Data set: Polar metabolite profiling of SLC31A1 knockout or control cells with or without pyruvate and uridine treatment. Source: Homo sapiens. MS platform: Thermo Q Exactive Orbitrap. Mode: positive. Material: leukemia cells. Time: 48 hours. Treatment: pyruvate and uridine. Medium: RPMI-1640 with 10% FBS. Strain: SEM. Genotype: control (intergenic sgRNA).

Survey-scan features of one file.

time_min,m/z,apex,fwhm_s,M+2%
17.95,980.260,1.9e5,12,-
17.95,298.921,1.8e5,32,-
17.95,75.200,1.7e5,16,-
17.95,70.754,1.5e5,13,-
17.95,876.270,1.5e5,12,-
17.95,82.089,1.2e5,18,-
17.95,100.752,1.1e5,16,-
17.98,83.060,3.5e5,97,-
17.98,886.758,3.5e5,18,-
17.98,531.832,3.4e5,23,-
17.98,667.789,3.1e5,22,-
17.98,462.877,3.0e5,26,-
17.98,645.806,2.7e5,25,-
17.98,561.826,2.6e5,25,-
17.98,519.837,2.5e5,18,-
17.98,889.739,2.5e5,18,-
17.98,315.936,2.4e5,22,-
17.98,835.752,2.4e5,16,-
17.98,123.055,2.0e5,23,-
17.98,217.104,1.9e5,9,-
17.98,317.915,1.8e5,23,-
17.98,249.965,1.8e5,29,-
17.98,79.646,1.7e5,9,-
18.00,426.866,3.8e5,19,-
18.00,356.912,3.7e5,28,-
18.00,170.950,3.6e5,28,-
18.00,168.938,3.2e5,23,-
18.00,594.803,3.1e5,21,-
18.00,801.808,2.6e5,25,-
18.00,739.809,2.6e5,19,-
18.00,939.746,2.4e5,21,-
18.00,885.789,2.4e5,22,-
18.00,854.787,2.3e5,13,-
18.00,275.032,2.2e5,22,-
18.00,248.931,1.8e5,15,-
18.00,184.181,1.8e5,22,-
18.00,700.790,1.7e5,16,-
18.00,210.943,1.6e5,19,-
18.00,355.928,1.2e5,18,-
18.03,593.830,3.3e5,25,-
